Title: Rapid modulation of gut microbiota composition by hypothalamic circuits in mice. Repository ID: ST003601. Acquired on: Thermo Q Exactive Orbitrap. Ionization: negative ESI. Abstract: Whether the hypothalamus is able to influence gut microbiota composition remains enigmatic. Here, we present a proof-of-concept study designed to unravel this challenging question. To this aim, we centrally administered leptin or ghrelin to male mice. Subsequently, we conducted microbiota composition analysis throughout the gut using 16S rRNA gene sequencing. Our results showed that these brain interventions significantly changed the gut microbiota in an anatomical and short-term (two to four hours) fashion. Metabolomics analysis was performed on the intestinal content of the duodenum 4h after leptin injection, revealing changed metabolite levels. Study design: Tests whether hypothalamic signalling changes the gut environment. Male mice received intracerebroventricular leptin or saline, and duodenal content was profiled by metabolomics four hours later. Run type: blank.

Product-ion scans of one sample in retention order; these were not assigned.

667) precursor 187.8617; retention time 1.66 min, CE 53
52.3348 [0.224] / 54.5253 [0.237] / 61.9884 [1.000] / 104.1285 [0.273] / 141.8699 [0.691] /
182.7051 [0.319]

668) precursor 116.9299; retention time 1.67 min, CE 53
73.0296 [0.440] / 75.0618 [0.075] / 91.9901 [0.135] / 99.9268 [1.000] / 116.9300 [0.560]

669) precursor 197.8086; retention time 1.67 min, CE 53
61.9884 [0.833] / 84.9727 [0.387] / 91.9929 [0.557] / 101.0929 [0.469] / 160.8419 [0.625] /
162.8409 [1.000]

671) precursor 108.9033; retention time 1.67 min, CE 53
70.3965 [0.638] / 70.9939 [0.733] / 72.7471 [0.732] / 89.5574 [0.681] / 91.9922 [1.000] /
103.6411 [0.671]

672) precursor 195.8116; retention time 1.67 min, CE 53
61.9886 [0.328] / 65.5785 [0.231] / 66.8121 [0.301] / 73.5082 [0.276] / 79.1536 [0.243] /
96.9862 [0.291] / 160.8442 [1.000]

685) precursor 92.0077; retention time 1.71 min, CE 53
52.5915 [0.926] / 52.9826 [0.910] / 73.9165 [1.000]

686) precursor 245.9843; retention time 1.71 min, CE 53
61.9884 [1.000]

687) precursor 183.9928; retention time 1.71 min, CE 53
68.9959 [1.000] / 69.9993 [0.587] / 91.9927 [0.063] / 112.9872 [0.113] / 113.9903 [0.272]

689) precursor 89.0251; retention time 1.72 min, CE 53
51.7167 [0.117] / 66.2433 [0.118] / 74.0144 [0.117] / 77.6686 [0.113] / 77.6884 [0.110] /
85.5315 [0.133] / 89.0251 [1.000]

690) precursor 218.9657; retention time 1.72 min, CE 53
68.9959 [1.000] / 112.9871 [0.298] / 177.6332 [0.151] / 186.1767 [0.172]

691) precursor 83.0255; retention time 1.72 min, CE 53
50.5238 [0.092] / 51.4342 [0.106] / 56.9398 [0.096] / 58.4933 [0.107] / 69.6037 [0.105] /
69.8730 [0.134] / 74.8477 [0.103] / 80.8403 [0.104] / 83.0256 [1.000]

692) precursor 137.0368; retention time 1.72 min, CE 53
65.9820 [0.184] / 91.9897 [0.229] / 93.0468 [1.000] / 137.0364 [0.389]

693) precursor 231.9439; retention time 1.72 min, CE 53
61.9882 [1.000] / 91.9902 [0.201] / 92.0702 [0.113] / 99.9270 [0.423]

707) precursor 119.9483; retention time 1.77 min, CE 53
61.9883 [1.000]

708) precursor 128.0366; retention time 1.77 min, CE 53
52.9030 [0.094] / 57.9424 [0.100] / 71.5077 [0.102] / 128.0366 [1.000]

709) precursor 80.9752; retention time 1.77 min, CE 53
52.4615 [0.979] / 64.2035 [1.000]

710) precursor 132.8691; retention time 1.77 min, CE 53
68.9959 [1.000] / 71.0141 [0.200] / 73.0992 [0.077] / 84.8807 [0.073] / 98.8561 [0.087] /
107.9233 [0.072] / 112.9872 [0.181] / 115.0053 [0.247] / 132.8693 [0.934]

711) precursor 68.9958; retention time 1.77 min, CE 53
54.1074 [0.909] / 57.9696 [1.000]

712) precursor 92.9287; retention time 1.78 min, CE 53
65.0146 [0.691] / 65.9985 [0.430] / 92.9290 [1.000]

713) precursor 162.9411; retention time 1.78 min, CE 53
61.9883 [1.000] / 88.0933 [0.041] / 97.0241 [0.044] / 151.1709 [0.042]

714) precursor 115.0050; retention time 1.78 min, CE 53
52.0018 [0.214] / 61.0044 [0.196] / 71.0141 [1.000] / 91.9896 [0.455]

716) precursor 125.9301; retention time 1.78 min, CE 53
51.5107 [0.861] / 57.7443 [0.832] / 75.2184 [0.967] / 92.0862 [0.955] / 120.2727 [0.955] /
125.9305 [1.000]

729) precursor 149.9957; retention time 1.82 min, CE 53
52.6093 [0.146] / 54.7008 [0.156] / 55.5169 [0.150] / 60.3627 [0.173] / 60.5123 [0.192] /
100.3476 [0.184] / 106.0059 [0.588] / 149.9958 [1.000]

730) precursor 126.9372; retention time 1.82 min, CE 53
69.9624 [0.116] / 82.9466 [1.000] / 97.9990 [0.097]

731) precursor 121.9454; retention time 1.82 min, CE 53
61.9883 [1.000]

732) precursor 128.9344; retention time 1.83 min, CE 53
51.4291 [0.185] / 51.8491 [0.152] / 52.4651 [0.162] / 63.0675 [0.163] / 68.3891 [0.184] /
69.5534 [0.191] / 73.6692 [0.205] / 84.9438 [1.000]

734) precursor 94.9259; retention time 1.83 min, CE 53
54.6105 [0.398] / 63.1265 [0.312] / 71.9776 [0.341] / 78.3614 [0.334] / 80.3890 [0.357] /
85.2178 [0.326] / 86.5244 [0.334] / 94.9259 [1.000]

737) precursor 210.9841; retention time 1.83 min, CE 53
68.9960 [1.000] / 69.9811 [0.454] / 131.9372 [0.483]

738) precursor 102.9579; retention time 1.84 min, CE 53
57.5223 [0.751] / 61.9886 [1.000] / 62.6879 [0.660] / 72.8138 [0.700] / 75.1287 [0.751] /
80.0517 [0.746]

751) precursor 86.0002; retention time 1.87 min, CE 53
52.9261 [0.050] / 70.3939 [0.053] / 70.5684 [0.054] / 72.3025 [0.054] / 73.6526 [0.060] /
76.0161 [0.051] / 86.0002 [1.000]

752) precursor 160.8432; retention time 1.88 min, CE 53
65.3334 [0.181] / 67.7043 [0.203] / 71.6259 [0.207] / 74.2250 [0.215] / 74.6263 [0.176] /
75.6363 [0.204] / 76.2459 [0.230] / 85.8118 [0.207] / 96.7304 [0.205] / 160.8437 [1.000]

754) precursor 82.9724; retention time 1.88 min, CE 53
54.1568 [0.938] / 64.5490 [0.870] / 66.9778 [0.966] / 81.1630 [1.000]

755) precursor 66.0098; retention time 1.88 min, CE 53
54.8333 [0.013] / 66.0098 [1.000]

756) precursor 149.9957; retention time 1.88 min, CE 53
51.4669 [0.697] / 52.4655 [0.606] / 65.5525 [0.784] / 75.2971 [0.860] / 76.0530 [0.690] /
91.9933 [1.000] / 95.6297 [0.714]

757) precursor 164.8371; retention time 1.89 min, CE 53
61.9663 [0.469] / 61.9883 [0.527] / 91.9916 [1.000] / 164.8375 [0.604]

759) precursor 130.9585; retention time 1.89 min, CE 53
81.0089 [0.662] / 86.9408 [1.000] / 91.9872 [0.604] / 91.9926 [0.905] / 125.0893 [0.693]

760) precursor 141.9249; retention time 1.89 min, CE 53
58.1502 [0.277] / 62.8725 [0.308] / 63.1601 [0.340] / 63.7916 [0.266] / 77.0127 [0.324] /
99.9272 [1.000] / 109.9357 [0.454] / 125.2874 [0.327] / 130.5988 [0.322] / 134.5164 [0.319]

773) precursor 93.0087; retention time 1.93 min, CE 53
64.0066 [0.336] / 65.0145 [1.000] / 65.9985 [0.317] / 76.0086 [0.208] / 93.0103 [0.964]

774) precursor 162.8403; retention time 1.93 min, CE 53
61.9883 [1.000] / 90.0103 [0.040] / 91.9890 [0.054] / 162.8408 [0.172]

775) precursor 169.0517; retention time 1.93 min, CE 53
54.9757 [0.398] / 79.9577 [0.490] / 83.0145 [0.783] / 91.9924 [1.000] / 154.9192 [0.497] /
169.0523 [0.549]

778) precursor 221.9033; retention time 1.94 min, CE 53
66.1545 [0.760] / 68.5035 [0.809] / 82.0638 [0.853] / 84.6164 [0.814] / 104.7286 [0.889] /
113.8071 [1.000] / 138.7841 [0.864] / 138.9671 [0.913] / 147.7658 [0.953]

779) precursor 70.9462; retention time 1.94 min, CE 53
71.0141 [1.000]

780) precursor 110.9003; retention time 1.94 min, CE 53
71.3378 [0.676] / 74.1869 [0.653] / 78.9596 [0.885] / 79.1956 [0.672] / 91.9924 [1.000]

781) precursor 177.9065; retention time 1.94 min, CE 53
60.9666 [0.182] / 61.9883 [1.000] / 70.1811 [0.203] / 70.8113 [0.195] / 120.5860 [0.176] /
147.8509 [0.190]

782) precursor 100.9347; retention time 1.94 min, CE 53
50.3263 [0.689] / 50.7203 [0.644] / 56.7552 [0.672] / 64.7131 [0.686] / 79.4268 [0.755] /
90.2796 [0.882] / 100.9348 [1.000]

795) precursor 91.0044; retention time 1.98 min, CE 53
50.0714 [0.806] / 52.2761 [0.811] / 56.4736 [0.873] / 58.8079 [0.898] / 58.9164 [0.898] /
63.1856 [0.751] / 65.8732 [1.000] / 70.5609 [0.850] / 84.3534 [0.907] / 89.2568 [0.903]

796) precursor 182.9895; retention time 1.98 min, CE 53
68.9958 [1.000] / 112.9871 [0.265]

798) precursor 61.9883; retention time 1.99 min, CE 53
61.9883 [1.000]

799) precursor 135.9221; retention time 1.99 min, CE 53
50.0509 [0.054] / 61.9884 [1.000] / 96.1193 [0.056]

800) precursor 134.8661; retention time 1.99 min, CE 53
55.0243 [0.063] / 65.0146 [0.152] / 71.9706 [0.070] / 91.9922 [0.082] / 92.0262 [0.259] /
99.9270 [0.264] / 134.8669 [1.000]

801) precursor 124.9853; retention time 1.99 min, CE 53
50.4629 [0.057] / 61.9884 [1.000] / 70.7787 [0.054] / 79.8329 [0.056] / 96.9612 [0.130] /
105.3900 [0.066] / 111.6153 [0.065]

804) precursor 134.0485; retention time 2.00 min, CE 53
54.0628 [0.298] / 74.9773 [0.399] / 76.8802 [0.335] / 105.1036 [0.339] / 108.9171 [0.355] /
134.0488 [1.000]

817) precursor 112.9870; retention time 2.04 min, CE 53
68.9959 [1.000]

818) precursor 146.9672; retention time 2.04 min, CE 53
61.9884 [1.000]

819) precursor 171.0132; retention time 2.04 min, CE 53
79.9578 [1.000] / 107.0516 [0.161] / 168.9651 [0.040] / 171.0135 [0.472]

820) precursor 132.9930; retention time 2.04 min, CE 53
68.9958 [1.000] / 71.0138 [0.083] / 112.9871 [0.154] / 115.0051 [0.220]

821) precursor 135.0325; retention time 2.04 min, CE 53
53.9601 [0.171] / 53.9627 [0.220] / 65.0147 [0.583] / 84.0911 [0.191] / 91.9901 [0.258] /
92.0265 [1.000] / 99.9270 [0.436] / 135.0330 [0.712]

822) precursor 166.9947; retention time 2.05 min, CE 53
54.9812 [0.142] / 64.0269 [0.133] / 68.9958 [1.000] / 82.9135 [0.134] / 87.1043 [0.147]

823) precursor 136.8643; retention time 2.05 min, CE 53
51.0038 [0.271] / 65.9989 [0.413] / 79.9578 [0.324] / 80.9663 [0.291] / 91.9924 [0.441] /
136.8644 [1.000]

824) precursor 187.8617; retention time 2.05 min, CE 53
51.0474 [0.202] / 61.9887 [1.000] / 65.8889 [0.219] / 91.9922 [0.465] / 136.0567 [0.221] /
138.1125 [0.313] / 141.8698 [0.389] / 159.8804 [0.525]

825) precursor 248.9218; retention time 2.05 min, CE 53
99.9269 [1.000] / 185.1205 [0.364] / 195.9400 [0.379]

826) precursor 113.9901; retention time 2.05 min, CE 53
59.7705 [0.391] / 64.5263 [0.350] / 68.9959 [0.813] / 69.5323 [0.389] / 69.9994 [1.000] /
70.9037 [0.391] / 76.7220 [0.392] / 83.1319 [0.416] / 83.6000 [0.424]

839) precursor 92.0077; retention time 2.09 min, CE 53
61.1487 [1.000] / 61.3312 [0.959] / 67.0617 [0.849] / 79.5390 [0.958] / 85.9389 [0.941]

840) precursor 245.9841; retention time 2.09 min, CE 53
61.9883 [1.000]

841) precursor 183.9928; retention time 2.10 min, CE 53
68.9959 [1.000] / 69.9993 [0.478] / 91.9916 [0.068] / 112.9872 [0.111] / 113.9905 [0.167] /
129.8955 [0.041]

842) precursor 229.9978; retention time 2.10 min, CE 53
68.9959 [1.000] / 69.9993 [0.345] / 112.9872 [0.145] / 113.9905 [0.131] / 166.8468 [0.041]

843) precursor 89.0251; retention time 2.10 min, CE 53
56.0698 [0.111] / 68.9251 [0.107] / 74.9873 [0.120] / 83.8799 [0.119] / 84.8785 [0.113] /
89.0251 [1.000]

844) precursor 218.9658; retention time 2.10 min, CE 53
61.9883 [0.153] / 68.9958 [1.000] / 70.0031 [0.129] / 112.9874 [0.131]

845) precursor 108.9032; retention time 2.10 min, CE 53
50.7815 [0.659] / 63.6161 [0.689] / 86.6923 [1.000] / 107.1233 [0.899] / 107.2283 [0.815]

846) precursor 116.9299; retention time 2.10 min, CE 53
73.0298 [0.497] / 90.0105 [0.124] / 91.9940 [0.080] / 99.9270 [1.000] / 116.9299 [0.471]

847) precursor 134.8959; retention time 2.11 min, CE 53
65.0144 [0.435] / 75.0052 [0.242] / 91.9920 [0.382] / 92.0262 [1.000] / 99.9268 [0.561] /
117.8791 [0.253] / 120.9436 [0.234] / 134.8962 [0.970]

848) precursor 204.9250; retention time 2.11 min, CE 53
50.0023 [0.121] / 59.2525 [0.133] / 61.9883 [1.000] / 82.6387 [0.135] / 91.9931 [0.227] /
105.4000 [0.131] / 153.4121 [0.166] / 197.7239 [0.147]

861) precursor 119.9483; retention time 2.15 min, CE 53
61.9883 [1.000]

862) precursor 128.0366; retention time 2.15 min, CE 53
53.5439 [0.103] / 59.2729 [0.095] / 60.1620 [0.100] / 68.6108 [0.112] / 95.0787 [0.105] /
97.8023 [0.096] / 103.2689 [0.106] / 115.1143 [0.115] / 128.0368 [1.000]

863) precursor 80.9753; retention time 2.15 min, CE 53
56.9252 [0.660] / 59.0347 [0.673] / 79.0312 [1.000]

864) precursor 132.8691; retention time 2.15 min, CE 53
68.9958 [1.000] / 71.0140 [0.204] / 98.0051 [0.073] / 112.9869 [0.185] / 115.0051 [0.156] /
132.8692 [0.866]

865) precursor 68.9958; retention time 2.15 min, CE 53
52.3190 [1.000] / 55.3883 [0.989]

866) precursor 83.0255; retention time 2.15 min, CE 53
52.3267 [0.125] / 57.9405 [0.108] / 58.2097 [0.105] / 58.5523 [0.099] / 66.2353 [0.105] /
67.6690 [0.105] / 79.8232 [0.110] / 83.0257 [1.000]

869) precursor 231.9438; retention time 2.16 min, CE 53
56.1720 [0.110] / 61.9884 [1.000] / 62.8827 [0.089] / 90.6478 [0.107] / 93.5058 [0.109] /
99.9271 [0.304] / 115.7603 [0.105] / 193.9307 [0.117]

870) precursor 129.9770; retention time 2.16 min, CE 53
60.0242 [0.161] / 61.9884 [1.000] / 74.0168 [0.147] / 89.0245 [0.172]

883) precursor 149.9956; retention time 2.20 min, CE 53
75.8850 [0.196] / 91.9907 [0.346] / 106.0062 [0.537] / 115.1312 [0.220] / 149.9957 [1.000]

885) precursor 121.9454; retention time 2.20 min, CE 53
61.9883 [1.000]

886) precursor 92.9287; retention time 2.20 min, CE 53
61.9050 [0.195] / 64.0066 [0.427] / 65.0146 [1.000] / 65.9987 [0.267] / 88.8972 [0.192] /
92.9288 [0.925]

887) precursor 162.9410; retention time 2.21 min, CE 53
61.9883 [1.000] / 91.9905 [0.048] / 107.9166 [0.045]

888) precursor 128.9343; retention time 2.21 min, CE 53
51.9215 [0.146] / 52.2777 [0.168] / 53.4039 [0.175] / 54.5046 [0.203] / 57.7093 [0.165] /
75.2264 [0.186] / 84.9438 [1.000]

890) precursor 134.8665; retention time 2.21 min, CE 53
61.9467 [0.090] / 65.0146 [0.197] / 91.1081 [0.095] / 91.9889 [0.084] / 92.0210 [0.091] /
92.0264 [0.299] / 99.9268 [0.331] / 134.8666 [1.000]

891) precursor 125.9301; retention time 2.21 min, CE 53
51.1854 [0.453] / 56.6616 [0.498] / 63.6994 [0.424] / 67.6517 [0.483] / 74.2130 [0.536] /
91.9902 [1.000] / 98.7081 [0.536]

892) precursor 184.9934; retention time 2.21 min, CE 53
60.9673 [0.152] / 68.9959 [1.000] / 69.9260 [0.176] / 77.0569 [0.176] / 91.9894 [0.264] /
91.9947 [0.204] / 119.8606 [0.158] / 174.0060 [0.202]

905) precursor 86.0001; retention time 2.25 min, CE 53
55.0230 [0.054] / 56.9187 [0.047] / 67.9827 [0.053] / 86.0003 [1.000]

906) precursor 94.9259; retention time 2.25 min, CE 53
51.2738 [0.193] / 61.3225 [0.253] / 94.9259 [1.000]

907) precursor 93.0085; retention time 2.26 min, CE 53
51.9062 [0.188] / 64.0068 [0.393] / 65.0146 [0.681] / 65.9988 [0.288] / 75.9835 [0.182] /
93.0100 [1.000]
